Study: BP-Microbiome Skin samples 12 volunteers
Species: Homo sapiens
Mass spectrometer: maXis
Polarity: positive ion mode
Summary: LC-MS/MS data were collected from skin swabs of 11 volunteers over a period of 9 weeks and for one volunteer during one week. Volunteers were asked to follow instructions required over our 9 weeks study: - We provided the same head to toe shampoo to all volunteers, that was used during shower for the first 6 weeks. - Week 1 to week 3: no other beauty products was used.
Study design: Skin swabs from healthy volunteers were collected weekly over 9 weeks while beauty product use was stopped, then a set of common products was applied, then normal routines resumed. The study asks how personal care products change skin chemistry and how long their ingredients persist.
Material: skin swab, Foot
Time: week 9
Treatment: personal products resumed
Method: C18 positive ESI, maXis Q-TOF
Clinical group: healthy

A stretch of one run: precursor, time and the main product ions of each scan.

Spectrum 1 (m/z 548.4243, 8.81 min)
Peak m/z & abundance \\
548.4178 & 41 \\
537.4814 & 62 \\
536.9930 & 39 \\
507.1135 & 42 \\
478.7632 & 47 \\
315.9432 & 39 \\
289.2314 & 42 \\
286.9925 & 47 \\
247.9180 & 50 \\
243.1723 & 54 \\
233.1152 & 59 \\
231.2401 & 40 \\
231.2043 & 61 \\
214.1498 & 38 \\
185.1286 & 100 \\
175.1323 & 86 \\
173.1541 & 45 \\
140.0682 & 38 \\
132.0642 & 47 \\
117.0879 & 93 \\
115.1146 & 51 \\
81.0343 & 56 \\

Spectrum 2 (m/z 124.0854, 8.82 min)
Peak m/z & abundance \\
124.1782 & 6 \\
124.0861 & 100 \\
124.0358 & 79 \\

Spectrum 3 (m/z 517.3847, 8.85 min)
Peak m/z & abundance \\
517.3857 & 100 \\
515.4920 & 29 \\
515.3640 & 31 \\
514.3936 & 42 \\
502.4103 & 22 \\
467.8601 & 28 \\
390.1367 & 26 \\
386.1576 & 24 \\
353.0462 & 23 \\
349.2020 & 23 \\
342.7754 & 29 \\
303.2535 & 28 \\
296.2428 & 26 \\
283.2621 & 20 \\
263.1602 & 29 \\
237.1632 & 26 \\
217.0189 & 25 \\
203.1017 & 33 \\
190.9208 & 26 \\
184.8861 & 43 \\
133.0781 & 23 \\
90.9727 & 30 \\

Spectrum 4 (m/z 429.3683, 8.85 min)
Peak m/z & abundance \\
429.3717 & 100 \\
427.3230 & 6 \\
412.3642 & 5 \\
411.3579 & 8 \\
393.3437 & 6 \\
314.8168 & 6 \\
301.2904 & 6 \\
271.2153 & 6 \\
257.1881 & 6 \\
226.9427 & 10 \\
219.1384 & 5 \\
217.1448 & 5 \\
205.8334 & 5 \\
190.8961 & 5 \\
183.1081 & 5 \\
177.1637 & 5 \\
175.1064 & 10 \\
161.1004 & 6 \\
149.0856 & 5 \\
133.0965 & 5 \\
111.1165 & 5 \\
97.1002 & 6 \\

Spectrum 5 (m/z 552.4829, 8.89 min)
Peak m/z & abundance \\
552.4764 & 65 \\
545.2706 & 28 \\
537.4662 & 44 \\
536.4592 & 39 \\
535.4497 & 86 \\
534.4941 & 100 \\
305.7478 & 28 \\
295.2173 & 31 \\
284.2778 & 30 \\
278.2701 & 29 \\
244.8444 & 32 \\
239.1605 & 39 \\
233.1516 & 30 \\
218.0863 & 32 \\
216.9721 & 33 \\
214.0102 & 30 \\
190.9346 & 47 \\
158.9654 & 35 \\
151.1096 & 29 \\
151.0729 & 28 \\
137.0938 & 32 \\
133.0822 & 46 \\

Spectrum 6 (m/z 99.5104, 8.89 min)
Peak m/z & abundance \\
99.5117 & 100 \\

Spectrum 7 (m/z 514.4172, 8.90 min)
Peak m/z & abundance \\
514.4197 & 100 \\
511.4444 & 21 \\
495.4259 & 33 \\
477.0422 & 19 \\
471.3744 & 23 \\
379.8281 & 25 \\
346.4105 & 29 \\
309.8773 & 23 \\
300.3492 & 29 \\
261.1647 & 33 \\
249.2657 & 25 \\
244.8382 & 23 \\
227.1172 & 23 \\
223.1709 & 19 \\
193.1179 & 19 \\
184.8861 & 22 \\
182.0874 & 26 \\
169.1285 & 29 \\
158.9604 & 23 \\
147.0947 & 27 \\
145.1004 & 28 \\
119.0834 & 26 \\

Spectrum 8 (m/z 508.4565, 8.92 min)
Peak m/z & abundance \\
506.4784 & 34 \\
506.3397 & 44 \\
492.4331 & 37 \\
491.4207 & 100 \\
385.3967 & 41 \\
383.7905 & 25 \\
381.7913 & 32 \\
377.3452 & 26 \\
318.7943 & 30 \\
296.8765 & 36 \\
277.2234 & 27 \\
249.1278 & 33 \\
239.1514 & 34 \\
224.8969 & 34 \\
220.2142 & 29 \\
207.0984 & 32 \\
205.0928 & 29 \\
169.1933 & 29 \\
142.1819 & 27 \\
135.1225 & 35 \\
105.0778 & 38 \\
95.0893 & 28 \\

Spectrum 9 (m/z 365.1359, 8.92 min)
Peak m/z & abundance \\
363.2568 & 18 \\
360.0661 & 97 \\
348.3300 & 52 \\
348.2706 & 62 \\
347.3137 & 67 \\
328.1328 & 33 \\
319.2914 & 69 \\
305.2164 & 57 \\
303.2469 & 85 \\
273.9891 & 100 \\
250.0417 & 51 \\
226.9605 & 100 \\
202.8924 & 51 \\
184.8871 & 77 \\
179.0902 & 82 \\
158.9681 & 66 \\
110.8946 & 10 \\
80.9467 & 87 \\

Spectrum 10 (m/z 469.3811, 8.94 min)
Peak m/z & abundance \\
469.3852 & 100 \\
466.5339 & 23 \\
462.1715 & 25 \\
450.4177 & 17 \\
449.4099 & 21 \\
438.2532 & 25 \\
428.0219 & 17 \\
409.2318 & 16 \\
362.7299 & 19 \\
358.8369 & 17 \\
352.8184 & 19 \\
300.1528 & 16 \\
298.3096 & 15 \\
285.8149 & 15 \\
279.1594 & 18 \\
253.9323 & 29 \\
251.2689 & 25 \\
250.2463 & 35 \\
242.8607 & 22 \\
239.1542 & 22 \\
184.8843 & 24 \\
172.1146 & 15 \\

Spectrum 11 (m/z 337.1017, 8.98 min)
Peak m/z & abundance \\
335.1703 & 59 \\
320.2937 & 75 \\
319.2770 & 86 \\
312.8977 & 73 \\
312.8449 & 63 \\
308.8983 & 53 \\
303.6728 & 75 \\
298.3476 & 20 \\
267.0932 & 24 \\
256.1421 & 86 \\
226.9525 & 84 \\
208.9167 & 57 \\
195.1273 & 44 \\
184.8798 & 39 \\
138.1316 & 56 \\
137.0496 & 8 \\
91.0600 & 20 \\
90.9765 & 100 \\

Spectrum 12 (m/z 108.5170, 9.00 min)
Peak m/z & abundance \\
108.5158 & 46 \\
99.5109 & 100 \\

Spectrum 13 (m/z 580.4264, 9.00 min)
Peak m/z & abundance \\
561.5121 & 53 \\
560.5003 & 45 \\
464.3673 & 55 \\
443.3040 & 63 \\
283.2648 & 43 \\
282.2877 & 100 \\
282.2667 & 56 \\
281.9802 & 51 \\
276.2346 & 41 \\
269.7184 & 56 \\
249.2064 & 41 \\
244.2151 & 57 \\
241.2064 & 46 \\
214.1569 & 83 \\
184.8908 & 46 \\
175.1351 & 41 \\
173.1530 & 74 \\
133.0820 & 41 \\
121.0592 & 49 \\
115.1133 & 63 \\
97.0867 & 43 \\
89.0584 & 59 \\

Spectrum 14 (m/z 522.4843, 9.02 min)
Peak m/z & abundance \\
522.4821 & 100 \\
519.4218 & 37 \\
505.5164 & 28 \\
482.3583 & 33 \\
445.3063 & 28 \\
392.3112 & 35 \\
382.3287 & 34 \\
381.3315 & 47 \\
302.2194 & 34 \\
298.2727 & 35 \\
294.2753 & 39 \\
284.2521 & 52 \\
266.2383 & 60 \\
254.2334 & 28 \\
232.1206 & 33 \\
193.0859 & 33 \\
176.0278 & 29 \\
158.0694 & 39 \\
153.1299 & 30 \\
115.1075 & 34 \\
99.0651 & 31 \\
90.9746 & 28 \\

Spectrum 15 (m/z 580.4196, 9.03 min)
Peak m/z & abundance \\
580.4268 & 66 \\
577.3925 & 77 \\
563.5623 & 92 \\
560.4972 & 84 \\
560.4095 & 70 \\
546.5198 & 66 \\
543.4800 & 70 \\
446.7085 & 64 \\
443.2991 & 67 \\
437.3424 & 64 \\
417.4078 & 64 \\
325.3128 & 89 \\
301.2183 & 67 \\
293.1748 & 65 \\
284.2543 & 66 \\
282.2855 & 75 \\
243.1799 & 67 \\
197.1289 & 81 \\
190.8989 & 100 \\
115.1181 & 88 \\
95.0853 & 82 \\
90.9771 & 88 \\

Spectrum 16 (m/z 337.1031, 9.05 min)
Peak m/z & abundance \\
337.1024 & 100 \\
335.2252 & 22 \\
325.7175 & 25 \\
319.1779 & 31 \\
310.9564 & 17 \\
290.8924 & 21 \\
284.8214 & 30 \\
267.0934 & 18 \\
256.2633 & 24 \\
208.9054 & 18 \\
207.0792 & 28 \\
190.8882 & 24 \\
166.9846 & 31 \\
135.1157 & 19 \\
135.0787 & 25 \\
132.9867 & 23 \\
125.0928 & 38 \\
95.0796 & 33 \\

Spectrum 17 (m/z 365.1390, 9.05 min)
Peak m/z & abundance \\
363.2873 & 40 \\
347.3180 & 67 \\
322.8893 & 29 \\
320.8598 & 51 \\
319.0571 & 45 \\
318.1700 & 72 \\
308.1304 & 68 \\
304.2414 & 38 \\
298.8665 & 55 \\
296.9143 & 47 \\
296.8698 & 66 \\
252.8727 & 37 \\
227.9841 & 21 \\
226.9400 & 57 \\
217.1071 & 77 \\
185.8896 & 100 \\
184.8827 & 57 \\
184.7881 & 78 \\
155.0302 & 63 \\
148.9306 & 56 \\
119.0119 & 68 \\
80.9503 & 51 \\

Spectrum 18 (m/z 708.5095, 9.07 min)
Peak m/z & abundance \\
708.5108 & 36 \\
688.5174 & 31 \\
664.4612 & 42 \\
663.4567 & 100 \\
608.3683 & 43 \\
607.3961 & 24 \\
606.2936 & 25 \\
597.2913 & 25 \\
551.4117 & 24 \\
505.6651 & 26 \\
496.2836 & 37 \\
495.2736 & 28 \\
440.1916 & 26 \\
439.1951 & 30 \\
412.7431 & 26 \\
383.1353 & 31 \\
328.1512 & 26 \\
255.2430 & 33 \\
247.0834 & 28 \\
226.9290 & 33 \\
204.1035 & 26 \\
184.8899 & 36 \\

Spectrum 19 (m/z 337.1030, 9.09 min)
Peak m/z & abundance \\
337.1062 & 100 \\
335.1817 & 29 \\
326.9062 & 31 \\
319.2917 & 32 \\
310.9039 & 24 \\
268.2676 & 45 \\
268.1049 & 34 \\
233.2339 & 46 \\
209.1211 & 38 \\
203.1730 & 40 \\
200.8645 & 34 \\
189.0443 & 38 \\
167.9211 & 50 \\
133.0853 & 37 \\
115.9630 & 62 \\
89.0585 & 30 \\

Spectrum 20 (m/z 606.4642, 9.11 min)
Peak m/z & abundance \\
603.5285 & 52 \\
495.2636 & 51 \\
441.3055 & 53 \\
398.1886 & 67 \\
387.2684 & 49 \\
365.2932 & 52 \\
341.0593 & 46 \\
301.2128 & 69 \\
272.1884 & 51 \\
270.2279 & 49 \\
269.7141 & 100 \\
268.8278 & 52 \\
261.2003 & 55 \\
243.1771 & 49 \\
227.8970 & 48 \\
214.1413 & 49 \\
199.1298 & 53 \\
173.1549 & 97 \\
115.1253 & 71 \\
115.1083 & 80 \\
89.0640 & 63 \\
76.0716 & 48 \\

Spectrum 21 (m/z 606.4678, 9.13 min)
Peak m/z & abundance \\
601.4077 & 40 \\
598.4717 & 56 \\
538.7499 & 35 \\
442.3416 & 42 \\
403.0905 & 37 \\
383.9852 & 34 \\
335.2578 & 34 \\
278.7280 & 35 \\
273.1933 & 47 \\
272.1944 & 47 \\
269.7188 & 70 \\
255.2298 & 43 \\
243.1716 & 39 \\
233.1723 & 51 \\
231.1927 & 33 \\
214.1565 & 34 \\
185.1313 & 35 \\
175.1324 & 37 \\
173.1520 & 92 \\
155.1068 & 34 \\
117.0890 & 100 \\
115.1088 & 53 \\

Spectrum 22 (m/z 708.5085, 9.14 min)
Peak m/z & abundance \\
708.5121 & 62 \\
706.6808 & 55 \\
706.6386 & 58 \\
706.6105 & 53 \\
705.5067 & 75 \\
664.4661 & 64 \\
659.4468 & 48 \\
552.3214 & 73 \\
551.5229 & 64 \\
541.3988 & 55 \\
495.2735 & 69 \\
475.3507 & 49 \\
404.9166 & 48 \\
383.1457 & 69 \\
337.0911 & 52 \\
271.2549 & 50 \\
269.2475 & 86 \\
200.9489 & 48 \\
184.8890 & 62 \\
168.8134 & 49 \\
167.1489 & 52 \\
117.0895 & 100 \\

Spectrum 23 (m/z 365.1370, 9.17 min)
Peak m/z & abundance \\
365.1381 & 100 \\
362.1780 & 18 \\
351.2301 & 15 \\
349.3847 & 8 \\
338.8602 & 30 \\
337.8948 & 33 \\
336.1540 & 36 \\
329.1817 & 19 \\
320.8600 & 12 \\
317.6667 & 33 \\
297.0993 & 31 \\
296.9760 & 39 \\
296.8649 & 15 \\
270.0647 & 24 \\
226.9521 & 55 \\
207.1335 & 24 \\
185.8869 & 27 \\
158.9632 & 13 \\
153.0981 & 28 \\
90.9690 & 17 \\

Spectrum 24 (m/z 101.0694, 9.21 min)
Peak m/z & abundance \\
101.0701 & 100 \\
85.3606 & 43 \\

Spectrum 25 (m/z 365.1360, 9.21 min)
Peak m/z & abundance \\
363.2534 & 31 \\
349.0468 & 45 \\
319.2633 & 21 \\
297.9327 & 24 \\
252.8797 & 100 \\
249.9194 & 30 \\
226.9499 & 36 \\
210.0161 & 32 \\
186.8912 & 64 \\
184.8828 & 58 \\
180.8612 & 36 \\
165.1301 & 31 \\
158.9658 & 27 \\
136.0834 & 32 \\

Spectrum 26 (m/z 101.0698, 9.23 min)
Peak m/z & abundance \\
101.0691 & 100 \\
77.2814 & 3 \\

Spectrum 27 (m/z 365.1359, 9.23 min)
Peak m/z & abundance \\
365.1348 & 100 \\
363.1583 & 23 \\
347.3141 & 15 \\
341.9041 & 16 \\
320.8597 & 18 \\
283.8558 & 23 \\
278.7712 & 15 \\
252.8978 & 20 \\
252.8679 & 20 \\
248.2500 & 27 \\
242.3067 & 22 \\
240.9841 & 16 \\
239.9883 & 15 \\
226.9538 & 34 \\
184.8878 & 34 \\
182.8958 & 23 \\
172.1122 & 21 \\
163.0697 & 19 \\
158.9680 & 23 \\
139.1123 & 22 \\
101.0537 & 22 \\
90.9733 & 33 \\

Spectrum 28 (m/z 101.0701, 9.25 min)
Peak m/z & abundance \\
101.0876 & 50 \\
101.0687 & 100 \\
100.5069 & 44 \\
100.0848 & 47 \\

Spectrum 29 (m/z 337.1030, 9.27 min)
Peak m/z & abundance \\
337.1029 & 100 \\
335.2032 & 30 \\
320.1871 & 9 \\
319.2878 & 12 \\
199.0372 & 23 \\
111.1187 & 24 \\
97.1043 & 28 \\

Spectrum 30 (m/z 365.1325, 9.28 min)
Peak m/z & abundance \\
365.1334 & 100 \\
360.0471 & 18 \\
350.3065 & 22 \\
349.0278 & 25 \\
348.2780 & 15 \\
348.1518 & 19 \\
320.8633 & 13 \\
296.8665 & 21 \\
253.8756 & 12 \\
252.8770 & 36 \\
227.2492 & 10 \\
226.9496 & 19 \\
190.9045 & 20 \\
184.8865 & 31 \\
179.0822 & 14 \\
151.0999 & 22 \\
90.9747 & 33 \\
80.9431 & 29 \\

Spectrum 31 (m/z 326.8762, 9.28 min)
Peak m/z & abundance \\
325.1685 & 17 \\
324.9034 & 20 \\
320.8597 & 2 \\
309.2339 & 16 \\
286.9119 & 16 \\
284.8984 & 9 \\
281.8865 & 15 \\
263.8898 & 22 \\
258.9368 & 14 \\
258.8889 & 14 \\
256.8872 & 5 \\
245.8753 & 13 \\
243.8781 & 18 \\
220.8695 & 17 \\
190.8963 & 23 \\
184.9799 & 14 \\
160.9745 & 6 \\
158.9648 & 100 \\
90.9756 & 45 \\

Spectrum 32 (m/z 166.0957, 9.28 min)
Peak m/z & abundance \\
166.0968 & 100 \\
148.0850 & 31 \\
125.0816 & 35 \\
124.0828 & 79 \\
85.0760 & 46 \\

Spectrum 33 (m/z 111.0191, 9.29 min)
Peak m/z & abundance \\
111.0203 & 68 \\
109.0155 & 78 \\
106.0175 & 74 \\
102.9571 & 59 \\
100.9918 & 73 \\
100.0132 & 56 \\
99.0039 & 52 \\
98.0095 & 73 \\
97.0095 & 100 \\
89.0022 & 68 \\

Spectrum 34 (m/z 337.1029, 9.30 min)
Peak m/z & abundance \\
337.1011 & 100 \\
334.8940 & 17 \\
321.2838 & 15 \\
320.3117 & 4 \\
319.2953 & 13 \\
253.9866 & 21 \\
226.9347 & 17 \\
208.9140 & 23 \\
104.0391 & 17 \\

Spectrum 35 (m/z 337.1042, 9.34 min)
Peak m/z & abundance \\
337.1042 & 100 \\
335.2909 & 24 \\
335.1963 & 20 \\
290.8824 & 25 \\
270.9836 & 17 \\
248.2378 & 26 \\
201.9451 & 26 \\
159.1161 & 19 \\
132.9821 & 22 \\
83.0838 & 26 \\

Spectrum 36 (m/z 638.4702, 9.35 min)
Peak m/z & abundance \\
636.5121 & 26 \\
635.5225 & 42 \\
635.4737 & 21 \\
635.4356 & 21 \\
619.5654 & 22 \\
619.5280 & 20 \\
531.9156 & 20 \\
309.2762 & 23 \\
270.2157 & 20 \\
269.2423 & 28 \\
243.1762 & 19 \\
241.1959 & 19 \\
233.1689 & 23 \\
214.1514 & 37 \\
185.1299 & 21 \\
174.1526 & 33 \\
173.1531 & 100 \\
117.0861 & 46 \\
115.1114 & 33 \\
111.1230 & 19 \\
108.0887 & 20 \\
81.0291 & 21 \\

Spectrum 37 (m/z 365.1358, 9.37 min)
Peak m/z & abundance \\
365.1341 & 100 \\
347.3879 & 11 \\
323.0639 & 16 \\
320.8667 & 20 \\
318.9680 & 14 \\
295.1353 & 32 \\
269.0329 & 20 \\
252.8801 & 20 \\
247.1173 & 27 \\
243.0993 & 26 \\
226.9494 & 22 \\
225.1084 & 27 \\
202.9828 & 20 \\
199.0062 & 26 \\
158.9615 & 53 \\
90.9708 & 20 \\
80.9538 & 35 \\

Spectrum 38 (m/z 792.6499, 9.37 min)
Peak m/z & abundance \\
792.6600 & 100 \\
791.0235 & 16 \\
790.6679 & 17 \\
790.5497 & 36 \\
315.3074 & 17 \\
311.2798 & 31 \\
309.2752 & 15 \\
283.2553 & 17 \\
282.2522 & 17 \\
281.2907 & 17 \\
281.2430 & 84 \\
267.2289 & 20 \\
253.2170 & 30 \\
227.1999 & 25 \\
219.2033 & 15 \\
207.2420 & 15 \\
195.1262 & 14 \\
185.1610 & 15 \\
148.0631 & 18 \\
136.1272 & 19 \\
117.0895 & 17 \\
90.0743 & 15 \\

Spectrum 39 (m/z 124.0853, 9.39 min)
Peak m/z & abundance \\
124.0868 & 100 \\
124.0366 & 10 \\
123.9724 & 13 \\
123.0908 & 13 \\

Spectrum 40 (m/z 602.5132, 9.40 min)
Peak m/z & abundance \\
602.5095 & 100 \\
585.4752 & 20 \\
564.6673 & 19 \\
464.7867 & 18 \\
459.7177 & 23 \\
438.0745 & 21 \\
413.3483 & 20 \\
348.2704 & 19 \\
337.0982 & 19 \\
309.2756 & 23 \\
300.8593 & 20 \\
295.2071 & 24 \\
269.2482 & 21 \\
268.2346 & 22 \\
267.2361 & 34 \\
253.2139 & 48 \\
253.0937 & 19 \\
239.2373 & 29 \\
159.9646 & 23 \\
155.1116 & 19 \\
121.1050 & 27 \\
89.0583 & 21 \\

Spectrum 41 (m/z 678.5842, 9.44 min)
Peak m/z & abundance \\
678.5910 & 100 \\
676.4836 & 23 \\
675.4482 & 22 \\
674.9489 & 17 \\
647.4948 & 17 \\
528.2811 & 16 \\
440.1994 & 16 \\
412.3630 & 18 \\
368.3250 & 16 \\
342.7649 & 18 \\
316.1802 & 18 \\
314.0594 & 16 \\
289.1792 & 18 \\
286.8244 & 16 \\
284.2561 & 16 \\
283.2631 & 18 \\
269.2413 & 16 \\
267.1518 & 17 \\
256.2338 & 30 \\
255.2308 & 65 \\
227.2005 & 25 \\
200.9461 & 19 \\

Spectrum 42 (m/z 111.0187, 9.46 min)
Peak m/z & abundance \\
109.0433 & 29 \\
106.0090 & 37 \\
100.0887 & 44 \\
100.0092 & 97 \\
97.9700 & 46 \\
97.0063 & 100 \\
94.9400 & 49 \\

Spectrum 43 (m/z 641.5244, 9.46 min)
Peak m/z & abundance \\
641.5300 & 100 \\
639.5142 & 21 \\
637.9523 & 10 \\
637.5825 & 10 \\
630.4346 & 11 \\
629.4517 & 9 \\
625.7912 & 9 \\
620.5161 & 11 \\
574.4868 & 9 \\
414.8409 & 10 \\
337.3318 & 9 \\
335.7600 & 11 \\
309.2702 & 11 \\
306.8994 & 10 \\
302.2229 & 12 \\
301.2146 & 9 \\
254.8837 & 10 \\
238.9023 & 9 \\
208.2075 & 9 \\
175.1244 & 9 \\
135.1201 & 9 \\
111.0788 & 10 \\

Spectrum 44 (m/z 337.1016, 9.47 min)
Peak m/z & abundance \\
337.1043 & 100 \\
333.7777 & 39 \\
315.2333 & 48 \\
312.0191 & 29 \\
301.7082 & 5 \\
297.3251 & 26 \\
190.8989 & 21 \\
184.8825 & 8 \\
141.1242 & 21 \\
118.9576 & 33 \\

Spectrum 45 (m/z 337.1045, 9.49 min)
Peak m/z & abundance \\
337.1060 & 100 \\
320.1232 & 11 \\
319.2737 & 22 \\
315.7315 & 37 \\
306.1480 & 33 \\
291.2349 & 23 \\
291.2010 & 16 \\
284.2212 & 4 \\
267.0674 & 35 \\
220.0491 & 27 \\
218.8740 & 27 \\
213.0141 & 29 \\
208.9198 & 36 \\
193.0310 & 32 \\
190.8991 & 5 \\
185.1964 & 29 \\
184.8935 & 44 \\
163.0723 & 29 \\
97.1023 & 36 \\

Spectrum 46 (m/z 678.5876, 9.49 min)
Peak m/z & abundance \\
678.5905 & 63 \\
676.0030 & 35 \\
368.9625 & 33 \\
361.2441 & 32 \\
352.8638 & 37 \\
327.0750 & 37 \\
284.2541 & 32 \\
283.2591 & 96 \\
279.2362 & 32 \\
274.0122 & 36 \\
265.8570 & 35 \\
262.2455 & 37 \\
256.2321 & 37 \\
255.2325 & 100 \\
203.1672 & 39 \\
190.9258 & 34 \\
164.9180 & 38 \\
142.9391 & 36 \\
141.1716 & 38 \\
133.1174 & 52 \\
117.0862 & 31 \\
90.9709 & 35 \\

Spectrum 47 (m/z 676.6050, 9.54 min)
Peak m/z & abundance \\
676.6016 & 52 \\
674.5862 & 35 \\
674.5106 & 32 \\
674.4711 & 49 \\
669.5273 & 29 \\
570.3654 & 29 \\
436.6535 & 32 \\
356.7771 & 33 \\
337.9279 & 29 \\
320.2764 & 32 \\
295.2592 & 28 \\
284.2729 & 51 \\
283.2628 & 100 \\
267.1488 & 30 \\
255.2287 & 77 \\
253.2238 & 35 \\
216.9257 & 51 \\
149.1297 & 29 \\
142.9401 & 34 \\
133.0876 & 43 \\
117.0940 & 31 \\
81.0667 & 32 \\

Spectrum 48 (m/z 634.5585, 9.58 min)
Peak m/z & abundance \\
634.5640 & 72 \\
632.4330 & 14 \\
466.8033 & 12 \\
421.2835 & 11 \\
350.8089 & 11 \\
296.9791 & 11 \\
284.2612 & 11 \\
281.2560 & 12 \\
279.9307 & 11 \\
257.2409 & 14 \\
256.2345 & 22 \\
255.2308 & 100 \\
255.1790 & 12 \\
243.2110 & 14 \\
242.2133 & 12 \\
241.2185 & 21 \\
233.1668 & 13 \\
228.2301 & 11 \\
227.1974 & 47 \\
220.2170 & 11 \\
158.9605 & 21 \\
90.9670 & 13 \\

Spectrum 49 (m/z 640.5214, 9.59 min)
Peak m/z & abundance \\
640.5219 & 100 \\
638.5389 & 20 \\
637.9743 & 19 \\
576.3671 & 20 \\
539.0451 & 19 \\
490.7646 & 18 \\
424.7384 & 18 \\
400.3373 & 18 \\
353.3304 & 22 \\
327.2114 & 20 \\
289.1790 & 19 \\
284.8078 & 19 \\
260.9431 & 18 \\
243.1676 & 24 \\
234.0723 & 18 \\
205.1013 & 19 \\
200.0452 & 22 \\
184.8907 & 20 \\
165.0838 & 19 \\
138.9060 & 22 \\
117.0938 & 21 \\
107.9645 & 24 \\

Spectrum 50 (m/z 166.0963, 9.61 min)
Peak m/z & abundance \\
166.0944 & 100 \\
148.0850 & 23 \\
125.0705 & 13 \\
124.0845 & 33 \\

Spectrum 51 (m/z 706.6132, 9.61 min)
Peak m/z & abundance \\
706.6154 & 65 \\
704.7976 & 38 \\
704.6108 & 92 \\
535.1109 & 30 \\
478.7330 & 30 \\
472.8964 & 31 \\
439.1906 & 30 \\
433.9322 & 43 \\
366.1420 & 31 \\
284.1574 & 30 \\
283.2637 & 100 \\
281.2478 & 77 \\
272.1987 & 40 \\
269.2381 & 54 \\
256.2303 & 30 \\
255.2323 & 93 \\
243.1770 & 36 \\
224.1522 & 35 \\
188.1077 & 31 \\
186.1416 & 33 \\
169.1881 & 32 \\
158.9605 & 31 \\

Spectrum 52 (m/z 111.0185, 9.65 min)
Peak m/z & abundance \\
109.1201 & 25 \\
106.0111 & 100 \\

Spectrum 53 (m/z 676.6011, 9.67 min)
Peak m/z & abundance \\
661.4937 & 44 \\
641.4873 & 37 \\
526.3668 & 38 \\
514.2958 & 37 \\
495.2744 & 34 \\
487.3124 & 38 \\
474.7298 & 38 \\
297.9006 & 34 \\
297.2755 & 45 \\
295.2611 & 43 \\
284.2647 & 39 \\
283.3094 & 34 \\
270.2369 & 39 \\
256.2306 & 57 \\
255.2289 & 100 \\
253.2165 & 38 \\
226.9580 & 34 \\
216.9102 & 40 \\
175.1319 & 38 \\
147.1113 & 52 \\
142.0961 & 35 \\
120.0134 & 53 \\

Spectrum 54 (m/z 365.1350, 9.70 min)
Peak m/z & abundance \\
365.1324 & 96 \\
304.3000 & 37 \\
301.0456 & 30 \\
299.0037 & 29 \\
296.8592 & 27 \\
291.1973 & 38 \\
281.1626 & 37 \\
252.8651 & 30 \\
244.0891 & 20 \\
238.9576 & 32 \\
226.9465 & 37 \\
214.9826 & 24 \\
198.8772 & 36 \\
184.8858 & 37 \\
158.9604 & 32 \\
90.9769 & 100 \\
80.9467 & 37 \\

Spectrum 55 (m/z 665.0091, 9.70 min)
Peak m/z & abundance \\
665.0162 & 71 \\
663.5034 & 55 \\
663.4879 & 68 \\
662.5859 & 90 \\
486.4406 & 47 \\
298.7403 & 52 \\
285.2608 & 48 \\
283.2656 & 72 \\
282.2537 & 47 \\
272.1998 & 62 \\
269.2547 & 85 \\
256.2316 & 66 \\
255.2244 & 94 \\
243.1752 & 95 \\
233.1728 & 100 \\
231.1933 & 48 \\
226.9502 & 50 \\
185.1394 & 58 \\
173.1583 & 55 \\
117.0882 & 53 \\
115.1076 & 62 \\
97.0650 & 48 \\

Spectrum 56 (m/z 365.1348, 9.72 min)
Peak m/z & abundance \\
365.1342 & 100 \\
348.3222 & 25 \\
347.2730 & 24 \\
334.6572 & 3 \\
320.8524 & 24 \\
313.2880 & 27 \\
309.0869 & 28 \\
299.1205 & 28 \\
296.8659 & 29 \\
295.8769 & 23 \\
294.1389 & 27 \\
244.0922 & 22 \\
228.8761 & 19 \\
226.9601 & 64 \\
198.8576 & 32 \\
184.8844 & 42 \\
180.8341 & 27 \\
160.9138 & 31 \\
158.9704 & 38 \\
107.9707 & 24 \\
101.0576 & 27 \\

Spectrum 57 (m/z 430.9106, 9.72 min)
Peak m/z & abundance \\
429.3351 & 38 \\
419.8401 & 48 \\
362.9316 & 23 \\
361.8068 & 14 \\
320.0553 & 20 \\
311.3066 & 38 \\
296.9241 & 24 \\
294.9339 & 23 \\
261.9620 & 20 \\
240.8820 & 32 \\
230.0807 & 11 \\
226.9494 & 100 \\
221.1205 & 37 \\
206.8958 & 37 \\
174.0658 & 11 \\
170.9535 & 32 \\
158.9644 & 43 \\
154.1796 & 41 \\
149.0929 & 47 \\
144.1131 & 40 \\
140.0634 & 34 \\
90.9746 & 36 \\

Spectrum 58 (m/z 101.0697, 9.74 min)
Peak m/z & abundance \\
101.0715 & 100 \\

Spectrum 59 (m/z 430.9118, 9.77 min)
Peak m/z & abundance \\
429.3445 & 22 \\
429.3031 & 28 \\
429.2168 & 40 \\
429.1015 & 40 \\
428.7269 & 32 \\
428.4676 & 35 \\
419.3364 & 30 \\
346.2782 & 4 \\
328.2486 & 4 \\
326.9174 & 4 \\
294.9347 & 35 \\
267.1133 & 30 \\
264.8438 & 33 \\
228.8888 & 53 \\
227.9454 & 31 \\
226.9479 & 78 \\
226.9253 & 35 \\
202.9947 & 35 \\
190.8989 & 39 \\
184.8938 & 34 \\
158.9613 & 100 \\
113.0954 & 35 \\

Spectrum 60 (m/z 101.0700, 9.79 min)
Peak m/z & abundance \\
101.0694 & 100 \\

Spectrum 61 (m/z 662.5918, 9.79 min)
Peak m/z & abundance \\
662.5888 & 100 \\
660.6376 & 21 \\
659.5580 & 21 \\
645.5648 & 18 \\
645.5352 & 17 \\
593.4495 & 16 \\
431.2327 & 19 \\
389.2664 & 17 \\
301.8676 & 16 \\
284.2636 & 37 \\
283.2609 & 82 \\
281.2463 & 29 \\
269.2466 & 21 \\
256.2370 & 25 \\
255.2343 & 82 \\
242.2141 & 21 \\
241.2200 & 17 \\
226.9499 & 20 \\
216.9257 & 17 \\
206.1192 & 18 \\
158.9644 & 16 \\
145.1030 & 18 \\

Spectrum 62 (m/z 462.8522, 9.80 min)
Peak m/z & abundance \\
397.1938 & 28 \\
393.8807 & 35 \\
372.8256 & 31 \\
367.7494 & 31 \\
357.2015 & 29 \\
353.8655 & 39 \\
298.8186 & 34 \\
296.8584 & 33 \\
294.9515 & 33 \\
256.9640 & 42 \\
235.2084 & 33 \\
227.2225 & 29 \\
226.9528 & 100 \\
216.9257 & 44 \\
198.9589 & 39 \\
184.8850 & 28 \\
184.2116 & 28 \\
176.1100 & 41 \\
141.1575 & 39 \\
120.9893 & 41 \\
90.9729 & 86 \\
85.0615 & 37 \\

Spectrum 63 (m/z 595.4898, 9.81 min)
Peak m/z & abundance \\
595.4883 & 100 \\
592.5635 & 9 \\
532.8329 & 8 \\
491.2894 & 9 \\
430.8983 & 8 \\
357.1414 & 8 \\
294.9344 & 10 \\
258.8812 & 8 \\
256.2252 & 9 \\
254.7921 & 9 \\
227.2074 & 12 \\
226.9547 & 18 \\
223.9500 & 11 \\
217.1746 & 11 \\
199.1692 & 9 \\
191.1053 & 9 \\
189.0224 & 8 \\
185.8883 & 9 \\
185.1532 & 12 \\
146.9310 & 8 \\
120.9871 & 9 \\
90.9785 & 11 \\
